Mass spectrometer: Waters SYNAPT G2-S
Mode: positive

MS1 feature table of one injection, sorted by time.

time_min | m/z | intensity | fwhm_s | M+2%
0.55 | 129.015 | 3.9e3 | 13 | -
0.61 | 196.868 | 1.0e4 | 14 | -
0.61 | 100.076 | 2.4e3 | 24 | -
0.69 | 114.067 | 6.7e5 | 17 | -
0.69 | 138.055 | 4.4e5 | 17 | -
0.69 | 141.066 | 8.5e4 | 19 | -
0.69 | 118.086 | 1.6e4 | 19 | -
0.69 | 365.105 | 7.7e3 | 19 | -
0.69 | 129.066 | 6.2e3 | 19 | -
0.69 | 130.087 | 3.4e3 | 17 | -
0.69 | 111.056 | 3.3e3 | 19 | -
0.69 | 182.058 | 2.6e3 | 20 | -
0.75 | 144.102 | 1.1e6 | 17 | -
0.75 | 212.103 | 1.9e4 | 17 | -
0.75 | 156.077 | 6.3e3 | 17 | -
0.75 | 124.087 | 4.7e3 | 17 | -
0.75 | 203.051 | 2.6e3 | 22 | -
0.75 | 314.085 | 2.6e3 | 12 | -
0.75 | 114.055 | 2.3e3 | 22 | -
0.75 | 123.056 | 2.3e3 | 22 | -
0.75 | 125.071 | 2.0e3 | 20 | -
0.75 | 127.051 | 1.9e3 | 15 | -
0.75 | 102.055 | 1.6e3 | 12 | -
0.75 | 118.062 | 1.3e3 | 12 | -
0.75 | 110.060 | 1.3e3 | 22 | -
0.75 | 219.047 | 1.2e3 | 12 | -
0.83 | 144.066 | 2.5e4 | 15 | -
0.83 | 153.066 | 1.7e4 | 15 | -
0.83 | 230.989 | 6.3e3 | 16 | -
0.83 | 145.050 | 5.7e3 | 12 | -
0.83 | 187.058 | 5.2e3 | 12 | -
0.83 | 168.064 | 4.7e3 | 12 | -
0.83 | 142.086 | 4.1e3 | 23 | -
0.83 | 150.078 | 4.1e3 | 12 | -
0.83 | 173.079 | 3.9e3 | 26 | -
0.83 | 188.103 | 3.5e3 | 16 | -
0.83 | 136.039 | 3.4e3 | 12 | -
0.83 | 169.061 | 2.6e3 | 15 | -
0.83 | 271.092 | 2.4e3 | 16 | -
0.83 | 124.076 | 2.0e3 | 20 | -
0.83 | 128.071 | 1.9e3 | 28 | -
0.83 | 187.108 | 1.8e3 | 12 | -
0.83 | 126.055 | 1.6e3 | 12 | -
0.83 | 231.097 | 1.5e3 | 16 | -
0.83 | 152.071 | 1.4e3 | 12 | -
0.89 | 215.016 | 8.0e4 | 20 | 2
0.89 | 190.119 | 2.0e3 | 16 | -
0.89 | 226.069 | 1.7e3 | 12 | -
0.94 | 393.982 | 5.8e3 | 15 | -
0.94 | 211.071 | 5.4e3 | 15 | -
0.94 | 201.956 | 4.6e3 | 20 | -
0.94 | 153.041 | 3.9e3 | 15 | -
0.94 | 290.134 | 2.7e3 | 15 | -
0.94 | 437.971 | 2.6e3 | 15 | -
0.94 | 110.035 | 1.7e3 | 20 | -
0.94 | 218.048 | 1.2e3 | 24 | -
1.02 | 229.154 | 1.2e5 | 43 | -
1.02 | 202.118 | 2.0e4 | 16 | -
1.02 | 262.128 | 6.7e3 | 16 | -
1.02 | 130.050 | 5.8e3 | 25 | -
1.02 | 152.032 | 2.7e3 | 23 | -
1.02 | 184.058 | 2.6e3 | 25 | -
1.02 | 231.145 | 1.9e3 | 20 | -
1.02 | 197.005 | 1.4e3 | 16 | -
1.08 | 160.108 | 1.5e4 | 16 | -
1.08 | 344.058 | 1.1e4 | 12 | -
1.08 | 136.076 | 1.0e4 | 16 | -
1.08 | 146.081 | 9.0e3 | 16 | -
1.08 | 165.055 | 7.4e3 | 20 | -
1.08 | 139.003 | 7.2e3 | 16 | -
1.08 | 182.081 | 6.9e3 | 16 | -
1.08 | 204.134 | 5.6e3 | 12 | -
1.08 | 123.044 | 5.4e3 | 16 | -
1.08 | 119.049 | 4.4e3 | 23 | -
1.08 | 235.118 | 3.6e3 | 16 | -
1.08 | 147.045 | 3.3e3 | 23 | -
1.08 | 215.139 | 3.1e3 | 16 | -
1.08 | 157.014 | 2.8e3 | 16 | -
1.08 | 340.102 | 2.6e3 | 24 | -
1.08 | 258.061 | 1.9e3 | 23 | -
1.08 | 304.066 | 1.9e3 | 23 | -
1.08 | 212.053 | 1.8e3 | 23 | -
1.08 | 220.118 | 1.7e3 | 20 | -
1.08 | 383.094 | 1.6e3 | 21 | -
1.08 | 101.060 | 1.6e3 | 16 | -
1.08 | 276.072 | 1.5e3 | 12 | -
1.08 | 286.055 | 1.4e3 | 23 | -
1.08 | 224.066 | 1.3e3 | 16 | -
1.16 | 367.149 | 2.1e4 | 16 | 3
1.16 | 262.038 | 1.1e4 | 13 | -
1.16 | 216.032 | 8.2e3 | 13 | -
1.16 | 231.084 | 7.4e3 | 20 | -
1.16 | 284.020 | 6.1e3 | 13 | -
1.16 | 204.063 | 2.5e3 | 24 | -
1.16 | 247.107 | 2.3e3 | 16 | -
1.16 | 112.051 | 2.0e3 | 21 | -
1.16 | 389.132 | 1.8e3 | 16 | -
1.16 | 306.001 | 1.7e3 | 21 | -
1.16 | 199.020 | 1.6e3 | 13 | -
1.16 | 303.068 | 1.5e3 | 23 | -
